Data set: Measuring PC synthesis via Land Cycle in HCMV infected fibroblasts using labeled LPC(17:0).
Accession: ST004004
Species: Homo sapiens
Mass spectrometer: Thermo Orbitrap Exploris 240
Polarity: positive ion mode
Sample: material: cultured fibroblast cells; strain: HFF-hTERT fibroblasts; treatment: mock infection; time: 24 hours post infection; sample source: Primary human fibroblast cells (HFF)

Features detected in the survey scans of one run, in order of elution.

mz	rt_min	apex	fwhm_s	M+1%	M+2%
786.5392	7.29	1.1e5	7	-	-
541.4461	7.30	4.1e5	7	48	-
442.2279	7.30	2.2e5	8	-	-
502.2926	7.32	5.3e5	7	-	-
572.4880	7.32	4.1e5	9	-	-
829.5772	7.32	2.8e5	15	-	-
814.5334	7.32	2.7e5	5	-	-
341.2684	7.32	2.1e5	6	-	-
757.6013	7.32	2.0e5	6	-	-
400.1812	7.32	1.6e5	9	-	-
359.2046	7.33	2.8e5	29	-	-
868.6413	7.33	2.6e5	11	-	-
926.6824	7.33	2.3e5	8	-	-
251.1641	7.33	1.8e5	7	-	-
464.2641	7.33	1.8e5	6	-	-
698.2545	7.33	1.8e5	16	-	-
694.5648	7.33	1.6e5	8	-	-
536.4001	7.33	1.5e5	7	-	-
939.5915	7.34	4.9e5	5	53	-
657.5818	7.34	4.9e5	6	40	-
841.5767	7.34	4.7e5	16	-	-
898.5530	7.34	2.9e5	14	56	-
917.6100	7.36	2.6e5	6	84	-
1101.9428	7.37	5.2e5	3	-	-
1560.0593	7.37	2.8e5	4	-	-
875.5567	7.37	1.4e5	6	-	-
563.5190	7.38	5.3e5	4	-	-
828.5738	7.38	4.8e5	11	-	-
582.5565	7.38	4.0e5	3	-	-
868.6048	7.38	2.8e5	6	-	-
616.4626	7.38	2.7e5	7	-	-
419.2620	7.38	2.2e5	6	-	-
583.5081	7.40	5.4e5	5	43	-
1514.0795	7.40	3.8e5	4	-	-
1485.9514	7.40	3.7e5	3	-	-
544.4569	7.40	3.3e5	5	-	-
862.5551	7.40	3.3e5	18	-	-
490.4979	7.40	2.0e5	3	-	-
846.5393	7.40	1.9e5	14	-	-
1458.0890	7.41	4.6e5	4	93	-
1471.0331	7.41	4.0e5	4	75	-
1536.0605	7.41	3.9e5	4	46	-
1464.0398	7.41	3.4e5	3	83	37
874.5530	7.41	3.0e5	9	-	-
696.6496	7.41	3.0e5	3	-	-
778.5731	7.41	2.7e5	13	51	-
524.4074	7.41	2.5e5	6	-	-
502.3523	7.41	2.4e5	7	-	-
1480.0708	7.41	2.2e5	5	-	-
723.5303	7.42	5.7e5	3	-	-
1311.8508	7.42	5.2e5	3	-	-
824.5374	7.42	5.2e5	10	-	-
698.6284	7.42	3.5e5	7	-	-
707.4903	7.42	3.1e5	4	-	-
1498.0625	7.42	2.7e5	3	-	-
722.5101	7.42	2.6e5	6	-	-
607.3911	7.42	2.1e5	5	-	-
1333.8333	7.44	6.0e5	4	75	-
624.2356	7.44	2.8e5	14	-	-
419.3155	7.44	1.8e5	8	-	-
857.5843	7.45	2.5e5	3	-	-
660.5921	7.46	4.8e5	6	-	-
712.5266	7.46	4.2e5	6	-	-
1508.0998	7.46	3.4e5	10	-	-
1506.0879	7.46	2.3e5	10	-	-
812.5548	7.46	1.9e5	3	-	-
720.5803	7.49	6.1e5	8	-	-
820.6416	7.49	5.9e5	14	-	-
1142.7520	7.49	5.9e5	5	-	-
780.5891	7.49	5.7e5	8	41	-
856.5814	7.49	5.3e5	10	-	-
770.0599	7.49	5.3e5	6	-	-
609.5240	7.49	3.8e5	5	-	-
419.2426	7.49	2.4e5	7	-	-
1534.1152	7.50	6.2e5	5	58	-
841.5272	7.50	4.7e5	10	-	-
1545.1631	7.50	4.7e5	6	-	-
1568.1613	7.50	3.6e5	7	-	-
520.3631	7.50	3.1e5	14	-	-
568.3629	7.50	2.3e5	10	-	-
686.1996	7.52	4.3e5	16	-	-
760.0239	7.52	4.1e5	6	-	-
1494.0887	7.53	4.9e5	3	-	-
745.6214	7.53	4.6e5	10	-	-
1570.1749	7.53	3.3e5	7	-	-
1542.1467	7.54	4.0e5	6	-	-
804.5740	7.54	4.0e5	8	-	-
829.6781	7.54	3.4e5	6	-	-
746.5950	7.54	2.8e5	9	-	-
1574.1162	7.56	4.9e5	3	-	-
844.5358	7.56	3.4e5	14	-	-
731.5776	7.57	5.8e5	4	-	-
1554.1432	7.58	6.2e5	3	99	-
1538.1055	7.58	5.2e5	3	-	-
763.5449	7.58	3.6e5	5	-	-
755.5386	7.58	3.1e5	10	-	-
806.5081	7.60	5.2e5	6	-	-
840.5241	7.60	5.2e5	11	-	-
1558.0818	7.60	5.1e5	6	-	-
798.0429	7.61	5.9e5	4	-	-
